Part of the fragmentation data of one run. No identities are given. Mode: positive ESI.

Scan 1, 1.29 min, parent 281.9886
105.0698:3 110.0726:5 120.0801:3 121.0616:2 122.0068:7 150.0772:100 151.0786:6 152.0570:5 159.0160:3 165.1032:3
165.9765:5 169.0569:3 191.9935:11 192.9960:3 207.9884:5 235.9785:9 238.0018:5 281.9878:51

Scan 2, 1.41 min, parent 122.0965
77.0390:38 79.0547:43 80.0580:18 90.9492:6 91.0554:5 92.0563:7 95.0488:26 96.0578:11 96.9963:10 99.9461:4
102.0485:7 103.0546:78 104.0580:11 105.0425:5 105.0701:100 106.0718:13 108.0194:5

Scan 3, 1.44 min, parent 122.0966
77.0384:48 78.0335:6 78.9866:5 79.0534:61 80.0575:4 91.0531:11 92.0549:3 95.0474:21 99.9455:2 102.0458:8
103.0536:54 104.0591:13 105.0462:19 105.0699:100 106.0740:7 108.0192:4 109.9421:3 120.0779:3

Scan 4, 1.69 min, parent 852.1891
86.0945:25 118.0843:4 179.0196:6 183.1532:4 229.1544:100 230.1543:9 231.1725:36 232.1771:7 255.1524:4 262.1054:4
279.1341:6 311.0145:4 430.1298:4 541.6888:4 577.0999:4 622.0315:27 624.0505:5 633.5266:4

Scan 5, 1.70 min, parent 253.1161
84.0428:6 120.0798:100 123.0956:5 124.0658:5 125.1074:6 131.0499:15 132.0511:6 144.0818:5 150.0867:6 155.0783:5
164.1039:6 166.0863:15 167.0892:5 176.1140:5 179.0971:6 182.0774:5 213.9220:8 224.1001:5

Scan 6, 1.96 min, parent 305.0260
86.0974:6 114.0907:4 129.9980:3 155.9758:18 158.0263:4 161.9693:6 165.9945:13 166.9990:3 173.9840:13 184.0059:100
185.0098:7 197.9687:7 198.9735:4 215.9789:69 216.9790:6 217.1382:6 241.0121:4 245.1296:16

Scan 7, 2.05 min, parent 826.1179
188.0699:37 189.0753:6 205.0964:11 227.0780:2 622.0271:100 623.0292:15 624.0353:4

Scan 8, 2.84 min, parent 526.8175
120.0772:4 127.0868:11 155.0832:19 171.1198:3 182.0242:4 185.1660:3 229.1547:100 230.1555:5 245.1254:7 255.0703:4
265.1152:5 272.1505:3 284.1400:8 302.1527:7 349.0641:3 403.4158:4 417.1801:5 525.2763:4

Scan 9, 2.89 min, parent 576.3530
110.0702:22 116.0706:100 127.0886:12 169.1356:15 185.1655:46 186.1697:28 187.1074:89 213.1618:40 214.1649:13 215.1050:27
229.1535:45 230.1575:14 365.1913:14 458.1948:14 460.2476:15 478.2844:12 494.2424:22 571.2752:13

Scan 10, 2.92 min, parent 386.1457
91.0531:19 107.0601:4 111.0597:5 136.0613:100 137.0674:14 189.0842:4 193.0970:5 193.1291:5 223.0856:6 229.0339:4
237.0109:4 238.0880:5 243.1143:6 251.0936:8 266.1037:5 295.1264:5 323.0219:7 384.0330:6

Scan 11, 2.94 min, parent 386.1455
116.0532:20 136.0621:100 137.0642:21 139.0953:17 142.0904:22 209.0025:13 239.0301:20 243.1100:13 249.0721:14 257.0769:17
266.0346:13 280.1172:14 287.0457:15 296.0974:15 298.1216:21 322.1694:13 323.7310:13 327.0756:13

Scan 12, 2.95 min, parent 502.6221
84.0413:28 86.0943:31 101.0701:23 169.1322:30 170.1342:14 181.0989:14 195.0764:13 197.1291:16 210.0229:13 212.1004:29
228.1432:13 229.1543:100 241.0784:18 258.1068:21 358.0684:13 383.1976:13 410.2423:13 437.2066:17

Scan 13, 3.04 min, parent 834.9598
86.0957:13 136.0756:30 181.0990:25 229.1557:45 240.0999:13 292.1303:100 405.1483:14 421.1714:63 422.1785:26 617.2898:20
624.8785:26 625.3751:17 686.3943:26 687.4080:14 690.3965:14 702.3840:14 730.3718:22 834.9583:56

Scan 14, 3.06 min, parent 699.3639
116.0714:9 230.1479:12 245.1914:9 247.1541:19 302.1425:9 402.1768:9 427.7606:11 467.2608:12 475.4343:10 485.3828:10
492.0306:9 579.3069:10 605.9019:11 650.8267:14 675.2836:10 688.8832:12 696.2399:15 699.3599:100

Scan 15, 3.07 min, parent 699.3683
116.0722:14 251.1077:18 368.1777:14 380.0448:13 390.2225:14 423.2062:18 437.2299:13 489.0535:13 514.1040:20 521.3018:14
543.3297:16 582.9621:12 627.3137:16 635.4048:19 636.8852:14 664.3781:13 694.3730:13 699.3596:100

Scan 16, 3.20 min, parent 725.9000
84.0422:20 101.0696:30 102.0569:32 188.1530:17 245.1132:100 246.1209:17 356.1266:18 409.2071:16 429.2603:18 453.2483:20
486.2463:18 500.2843:22 508.2914:20 531.9041:21 549.6807:16 551.7957:16 583.3250:20 624.3815:29

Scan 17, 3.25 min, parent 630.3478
187.1084:13 215.1079:8 229.1555:100 231.1551:8 257.1147:8 316.1827:8 330.1895:9 335.1583:10 345.6581:8 376.2149:12
432.2582:8 454.1499:8 455.9122:8 466.2590:9 474.1133:8 560.7945:11 587.9899:8 589.3026:8

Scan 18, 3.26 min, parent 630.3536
102.0544:4 110.0734:7 187.1100:8 215.1027:9 223.1553:6 229.1550:100 230.1589:15 231.1648:4 244.0878:5 251.1536:6
365.1849:4 430.1978:4 448.1705:3 454.2470:4 458.1890:11 459.1949:4 466.2462:4 571.2717:6

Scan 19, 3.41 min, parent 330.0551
108.0439:81 108.9636:48 130.0687:63 137.0997:64 163.1110:48 163.9845:53 169.0910:47 172.9535:49 173.0918:43 177.0535:43
202.9247:42 218.0235:50 222.0410:42 245.1083:68 265.1407:55 270.0519:42 310.0875:56 311.0793:100

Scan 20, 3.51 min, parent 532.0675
94.0645:14 120.0837:4 140.0346:4 162.0581:4 182.0277:100 183.0285:5 187.0428:4 189.0623:4 244.0405:4 258.0453:4
284.1391:4 286.0772:7 289.0139:5 350.0941:4 396.0636:9 401.0652:5 488.0806:4 532.0612:7

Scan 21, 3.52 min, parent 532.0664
94.0648:15 114.0515:3 138.0361:6 152.0549:3 156.0770:4 182.0278:100 183.0321:8 184.0234:4 195.0383:3 214.0558:4
242.0880:5 247.0993:4 278.0884:3 286.0772:5 318.0436:4 455.0999:4 530.0474:13 532.0651:12

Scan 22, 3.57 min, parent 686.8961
86.0953:15 110.0705:12 183.1485:55 187.1079:36 211.1450:52 215.1022:13 245.1879:8 251.1483:6 342.2404:100 343.2439:11
344.1482:6 458.1866:5 461.2969:5 564.8141:14 565.3090:11 565.8086:7 571.2730:8 607.3152:7

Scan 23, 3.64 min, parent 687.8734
133.1096:10 183.1516:30 187.1063:56 211.1413:53 215.1043:34 245.1837:16 246.1983:11 342.2392:100 343.2455:11 459.1875:16
550.8062:15 564.8044:15 565.3071:10 565.7794:9 566.2918:9 596.0709:9 660.8848:9 666.4634:12

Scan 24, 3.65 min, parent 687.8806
110.0705:9 183.1473:31 187.1078:100 211.1416:48 215.0992:18 245.1861:16 342.2426:98 343.2396:23 344.1476:12 411.6994:9
446.2456:13 459.1701:12 461.2967:8 551.2985:10 565.2951:18 565.8013:12 608.2964:9 681.3154:11

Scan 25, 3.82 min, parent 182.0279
97.9683:35 104.0502:61 110.0071:8 113.9607:8 114.9628:13 123.0117:7 125.9577:9 126.0369:32 126.9656:10 136.0220:44
136.9557:8 137.0297:62 138.0149:11 139.0272:9 154.0342:13 160.9848:7 166.0851:8 182.0287:100

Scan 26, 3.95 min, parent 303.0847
117.0309:7 134.9350:7 135.0361:7 145.0278:23 149.0602:9 153.0191:100 154.0240:9 163.0355:10 175.0764:7 177.0529:62
179.0364:9 183.9963:7 190.9630:9 194.9407:7 196.9472:8 206.9391:7 237.0612:8 243.2119:7

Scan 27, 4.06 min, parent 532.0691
94.0632:11 150.0387:35 182.0255:100 242.0994:15 273.0809:20 274.9429:11 275.7958:11 286.0705:11 287.0403:11 308.9868:12
321.0433:14 331.0706:11 363.0496:31 366.1104:12 378.9412:13 470.9517:19 475.2551:15 530.0563:24

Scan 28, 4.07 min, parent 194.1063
89.0564:7 93.0712:5 97.9901:8 100.9465:6 107.0481:66 107.9334:6 107.9609:6 108.0625:5 116.0636:6 133.0980:8
135.0441:100 136.0461:16 136.9095:5 137.9536:7 144.0539:7 162.9206:6 164.0953:9 181.0513:6

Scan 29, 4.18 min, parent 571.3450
145.1027:7 173.0159:5 201.1683:8 247.1651:9 272.0080:5 319.2496:6 327.2316:5 337.2571:12 355.2641:100 356.2644:52
373.2729:25 374.2808:7 380.8355:5 382.4055:6 401.9396:7 412.9099:6 451.0537:5 479.0379:6

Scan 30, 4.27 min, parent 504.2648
83.0665:5 287.0696:5 304.0748:5 348.9016:4 358.1024:4 388.1087:4 391.0318:4 407.0575:4 409.0844:4 412.0016:4
436.2613:4 440.2498:6 450.2366:5 468.2478:6 479.2877:6 486.2588:11 487.2562:5 504.2616:100

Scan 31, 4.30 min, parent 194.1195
93.0665:9 97.9954:9 99.0266:10 106.0644:12 107.0488:63 108.0518:9 129.0098:10 132.9256:9 135.0450:100 136.0470:10
149.0825:10 163.0703:13 164.0597:10 168.9265:17 169.9462:22 177.9139:13 192.0984:11 194.1159:18

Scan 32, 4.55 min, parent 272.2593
84.9595:16 88.0769:19 92.0582:18 100.0769:57 113.9625:16 118.0007:25 119.0857:20 140.9138:16 153.9275:22 176.0012:15
202.8747:25 227.0562:17 254.2502:100 255.2484:18 256.2677:19 261.9704:21 270.3178:32 272.2610:80

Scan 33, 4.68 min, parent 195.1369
82.0754:12 84.9596:7 91.0533:7 99.0736:9 106.0737:6 107.0493:53 124.0493:6 131.0018:7 135.0433:100 136.9313:6
141.0738:7 150.8929:9 153.0174:6 156.9853:6 165.9833:8 168.9248:11 179.0536:6 188.9224:6

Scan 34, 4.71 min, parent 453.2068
122.0273:11 132.0132:10 156.0451:13 193.0265:9 195.1104:15 198.0223:21 200.0310:10 208.9847:11 210.1875:100 211.1893:10
244.0275:38 245.0291:10 274.1184:9 284.2638:9 289.1922:11 341.2344:11 359.2487:9 444.2209:9

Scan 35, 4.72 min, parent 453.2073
93.0713:11 142.0568:15 146.0602:12 152.0211:13 153.9689:10 184.9814:10 198.0263:24 210.1847:100 211.1914:16 244.0287:60
245.0302:15 247.0883:13 296.1982:11 320.9584:11 324.9063:12 337.9577:13 403.8385:13 445.0394:11

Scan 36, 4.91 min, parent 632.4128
161.1318:3 245.1552:3 337.2527:2 355.2636:100 356.2667:27 357.2706:4 373.2729:20 374.2746:5 410.2560:3 428.2685:2
429.2324:3 431.2792:14 432.2825:3 447.2415:10 448.2462:7 465.2519:27 466.2552:7 483.2568:5

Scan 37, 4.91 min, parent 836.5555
355.2633:9 356.2662:3 373.2740:14 374.2769:3 426.3221:6 427.3245:2 431.2772:100 432.2808:18 433.2828:2 449.2874:6

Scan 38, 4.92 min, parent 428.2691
107.0866:2 133.0984:3 145.0987:3 159.1174:4 199.1495:4 213.1642:4 227.1822:3 245.1557:3 247.1694:4 319.2452:3
337.2548:7 355.2628:100 356.2674:28 357.2707:4 373.2761:6 411.2231:7 412.2193:2

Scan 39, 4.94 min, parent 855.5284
136.0667:7 341.1918:10 355.2604:27 357.2763:9 431.2708:10 437.3247:8 447.2435:84 448.2420:12 465.2487:42 466.2582:31
483.2628:19 484.2659:14 586.8622:7 651.3857:12 693.3853:8 700.3919:8 821.2076:7 855.5280:100

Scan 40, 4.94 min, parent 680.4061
355.2641:100 356.2620:16 373.2749:20 374.2787:7 419.7686:5 428.2757:6 428.7781:4 437.2786:6 465.2522:5 466.2639:8
489.2257:4 545.2111:6 623.4150:4 623.9178:5 632.4078:9 632.9089:9 642.8894:4 651.3837:4

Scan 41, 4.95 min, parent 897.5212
80.9481:4 326.1761:4 355.2625:7 373.2773:5 431.2794:18 433.2807:7 453.2595:17 465.2555:5 489.2349:100 490.2375:31
491.2345:40 492.2385:6 651.3911:4 678.8351:4 855.5273:5 856.5490:6 857.5245:5 897.5197:4

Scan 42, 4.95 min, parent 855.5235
84.0458:7 355.2535:8 373.2766:16 409.1527:7 414.3003:42 415.3035:12 431.2756:23 432.3027:7 447.2430:54 448.2652:11
465.2556:86 466.2585:12 483.2611:23 485.2537:8 585.2437:6 626.4418:8 651.8878:11 855.5306:100

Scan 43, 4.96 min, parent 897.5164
355.2643:6 356.2699:5 383.2519:5 431.2787:26 432.2818:8 448.2421:9 453.2608:14 489.2378:100 490.2399:33 491.2325:23
492.2374:8 589.1862:5 636.3896:5 641.3622:5 644.1010:5 651.3749:11 697.9063:5 857.5264:7

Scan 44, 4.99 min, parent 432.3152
98.0946:75 123.1138:86 159.1158:80 202.1685:73 210.1114:80 213.1563:64 231.1665:79 244.1815:66 245.1901:100 254.1387:98
278.9940:64 339.3018:71 350.0967:91 351.1406:98 355.2499:80 355.2700:100 358.0629:84 430.1882:98

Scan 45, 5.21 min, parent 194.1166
79.0535:6 90.9020:7 95.0831:10 105.0708:7 107.0480:100 107.0692:6 108.0522:12 118.0475:8 135.0444:100 136.0481:7
136.9531:7 153.9762:8 162.8955:7 163.0612:7 165.9611:7 177.9090:7 188.9202:7 194.1167:17

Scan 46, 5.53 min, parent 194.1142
77.0380:21 95.0510:14 107.0467:53 107.9293:7 108.9203:8 112.0494:8 116.9716:8 121.0309:12 125.9965:8 135.0437:100
136.0860:6 140.9525:7 149.0553:7 149.1050:6 154.0706:7 167.0729:6 168.9419:7 179.0388:9

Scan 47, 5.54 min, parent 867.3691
256.9370:4 266.8839:4 437.1889:6 449.1747:4 453.1682:100 454.1692:12 455.1700:25 456.1630:5 484.2263:5 496.4785:3
521.1373:4 551.7730:3 584.4719:3 584.6606:4 709.5037:4 733.9859:3 759.4990:5 821.3805:3

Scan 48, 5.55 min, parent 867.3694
229.0853:4 309.8196:6 343.7012:6 364.9971:6 381.8077:5 437.1922:5 442.1788:4 453.1666:100 454.1685:20 455.1747:22
456.1893:5 513.1196:5 523.0006:5 525.2115:5 643.4659:4 650.6937:5 718.9896:6 793.0863:5

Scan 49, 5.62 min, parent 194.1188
92.9018:6 107.0483:34 116.0306:7 123.0094:8 124.0469:9 131.9529:7 132.9525:6 135.0446:100 135.9642:5 136.0481:6
137.0690:5 162.9129:7 166.0821:9 169.1292:6 174.8728:5 181.9210:5 188.9246:5 194.1181:12

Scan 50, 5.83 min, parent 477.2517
82.9437:16 131.9947:7 172.9716:10 209.0700:8 254.9017:8 268.9110:9 333.1414:7 349.1407:14 363.8476:8 394.2336:10
407.1664:7 413.2355:12 430.5178:10 431.2416:100 432.2534:16 449.2644:28 450.2661:17 453.2533:8

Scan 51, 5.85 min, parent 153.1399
96.0810:22 106.0685:6 109.0744:7 125.1129:12 127.0853:18 151.1014:8 153.1383:100

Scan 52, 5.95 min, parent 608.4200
215.1811:4 247.1714:5 261.1862:3 321.2587:3 339.2686:4 357.2805:100 358.2841:33 359.2866:3 403.2682:3 412.2742:6
412.7786:4 421.2783:4 431.2464:20 432.2471:4 449.2592:25 450.2599:5 467.2691:16 608.4203:4

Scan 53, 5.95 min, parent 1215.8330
431.2560:5 823.5403:100 824.5433:55 825.5460:16 826.5493:3 827.5360:2

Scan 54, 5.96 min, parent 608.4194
161.1339:4 175.1469:3 221.1537:3 247.1697:3 339.2706:4 357.2797:100 358.2844:30 359.2855:3 394.2640:4 403.2651:3
403.7762:3 412.2743:5 431.2472:14 432.2525:4 449.2582:22 450.2617:7 467.2669:12 468.2736:3

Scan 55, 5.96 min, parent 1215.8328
431.2566:6 823.5396:100 824.5426:48 825.5464:15 826.5479:3 829.5574:4

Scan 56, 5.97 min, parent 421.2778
93.0718:14 118.0861:9 133.0964:12 175.1483:12 177.1310:16 215.1792:29 229.1588:11 229.1986:11 238.2277:9 247.1711:22
261.1897:16 357.2811:100 358.2900:42 384.2382:9 391.2036:11 409.1937:18 411.2020:31 412.2100:15

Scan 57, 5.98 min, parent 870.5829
188.1012:5 198.0530:11 263.2375:5 337.2749:87 338.2792:32 357.2732:7 438.2639:7 460.2831:31 461.2886:7 473.2422:7
474.2501:9 475.2355:37 476.2431:7 478.2924:100 479.2998:25 597.3384:5 635.3912:6 815.2213:5

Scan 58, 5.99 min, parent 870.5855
337.2724:100 338.2762:26 339.2837:7 357.2797:7 410.1938:8 458.7198:7 460.2801:15 461.2853:5 465.1866:6 473.2429:8
474.2422:11 475.2383:14 476.2364:13 477.7957:7 478.2932:74 479.3002:18 654.3917:5 839.4857:7

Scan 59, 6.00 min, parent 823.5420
357.2801:12 416.2920:9 431.2529:55 432.2493:15 433.2910:11 435.2521:15 437.1871:27 437.2635:22 447.2326:12 449.1943:11
449.2602:89 467.2717:31 471.2722:11 501.2047:10 618.3909:14 627.3916:27 627.8969:29 823.5382:100

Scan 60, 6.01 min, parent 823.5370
358.1648:7 391.2116:8 411.2130:9 415.2801:10 418.6804:9 431.2482:39 432.2535:16 437.1947:17 449.2604:39 450.2650:12
467.2667:16 468.2688:16 609.3822:8 617.8986:7 627.4031:11 627.8950:9 628.9075:8 823.5322:100

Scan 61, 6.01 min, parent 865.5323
306.2809:5 357.2832:22 415.2810:11 437.2726:45 438.2491:6 463.2373:5 473.2401:100 474.2464:21 475.2310:34 475.8004:15
476.2340:11 476.2978:5 477.2919:6 478.2946:9 521.3434:5 653.3763:6 664.8575:5 672.4413:5

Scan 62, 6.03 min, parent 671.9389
104.1075:8 176.0557:8 184.0728:10 280.1506:44 289.1586:13 309.1746:6 357.2785:19 449.2695:10 466.7846:6 467.2664:13
475.7952:100 476.2936:44 476.7948:16 503.3377:7 507.6045:10 520.3451:27 540.0972:6 629.3448:7

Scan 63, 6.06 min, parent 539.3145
81.0698:4 86.0962:8 104.1057:55 146.9808:16 184.0784:5 320.9562:4 337.2753:13 357.2745:4 395.9224:4 415.2832:6
415.5085:4 443.1977:5 445.1792:4 449.2549:8 465.2069:4 467.2623:6 483.2485:100 484.2568:15

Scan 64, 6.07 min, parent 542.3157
104.1073:65 146.9810:46 176.9909:13 179.9747:13 184.0732:47 198.9713:13 258.0255:14 258.1124:15 337.2824:13 338.2797:12
345.0426:13 355.2340:16 357.2772:15 415.2833:43 483.2522:100 484.2070:14 484.2485:24 526.3207:14

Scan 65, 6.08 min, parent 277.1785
93.0701:15 104.1096:11 117.9375:14 119.0879:10 125.9877:15 131.0049:22 135.0606:13 145.1063:14 147.0436:100 148.0506:18
150.0474:11 156.8873:17 165.0560:24 183.9128:15 191.0845:18 192.9611:10 198.9690:11 215.1833:12

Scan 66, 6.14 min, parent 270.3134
85.0283:12 86.9530:13 93.0667:10 110.9738:14 157.0991:8 174.0016:11 186.1151:12 186.2228:79 186.9872:6 194.9870:11
230.1388:9 232.8501:13 246.8979:8 246.9103:12 247.0088:7 266.0821:8 268.1370:11 270.3153:100

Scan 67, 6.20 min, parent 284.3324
85.0993:7 100.9316:7 108.0436:11 111.1150:9 117.9380:12 130.9501:8 152.0624:7 164.9326:8 165.9824:7 172.9516:10
174.0073:6 180.1430:7 208.8791:9 215.1291:10 218.8606:6 232.8943:9 259.1641:9 284.3330:100

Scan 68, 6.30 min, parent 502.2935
85.1013:11 121.0275:22 153.0209:11 155.0112:12 186.0188:14 194.9726:13 195.0100:22 249.0592:11 271.0626:14 339.2888:34
340.2990:13 348.9441:15 350.0046:15 424.5159:13 441.2494:14 453.2704:12 459.2432:100 460.2432:16

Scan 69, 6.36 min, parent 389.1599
91.0555:30 92.0554:15 95.0892:10 211.0251:41 220.0144:10 229.0365:45 230.0362:13 231.0320:25 247.0451:100 249.0455:9
269.1201:11 287.0576:48 288.0543:23 289.0321:10 305.0580:19 306.0714:11 323.0782:62 324.0740:17

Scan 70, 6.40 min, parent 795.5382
121.0276:9 139.1105:9 140.0698:12 184.0712:19 202.0277:9 204.0844:10 212.1993:9 251.0103:11 312.2904:16 322.1877:16
383.1913:11 391.9612:9 466.9592:13 538.5214:30 539.5143:15 737.4888:11 757.0262:9 795.5368:100

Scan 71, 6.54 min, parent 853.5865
140.0713:10 150.1356:7 184.0700:10 186.0800:10 264.2769:8 301.1368:7 335.2220:7 397.2368:8 398.2598:7 412.0119:10
421.1747:8 421.2376:7 565.0229:8 666.4989:9 670.6179:7 671.6028:7 818.4256:7 853.5779:100

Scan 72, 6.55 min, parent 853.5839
109.0299:6 123.8595:4 184.0782:4 188.0265:6 235.8908:4 284.8632:5 360.3189:5 532.3215:8 566.3264:5 576.5674:6
577.0563:5 580.2346:6 625.3700:5 670.3243:8 699.1479:5 733.5556:8 784.6066:5 853.5851:100

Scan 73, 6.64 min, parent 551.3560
80.9468:8 82.9442:4 85.0995:4 101.0735:4 111.0405:4 120.9671:5 141.0762:4 171.0671:5 184.0727:42 184.8900:9
199.0947:5 206.0796:4 264.2744:5 287.1356:4 345.2433:9 465.2466:6 548.3708:5 551.3552:100

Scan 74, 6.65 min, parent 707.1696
95.0853:2 107.9662:2 125.0021:3 127.1520:2 184.0373:3 184.0736:100 184.8849:3 185.0716:3 227.1273:2 232.9654:2
351.1523:3 363.0337:2 369.1568:2 566.9583:2 704.5510:2 707.1706:23

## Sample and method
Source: Bacteroides dorei
MS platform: maXis
Study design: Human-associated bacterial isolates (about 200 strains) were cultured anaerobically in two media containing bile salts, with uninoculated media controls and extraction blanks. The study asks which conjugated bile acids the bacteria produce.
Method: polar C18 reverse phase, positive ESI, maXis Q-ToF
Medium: fecal culture medium with bile salts
Strain: Bacteroides dorei CL03T12C01
Extract: methanol
Material: bacterial culture
Time: 72 h anaerobic incubation
Title: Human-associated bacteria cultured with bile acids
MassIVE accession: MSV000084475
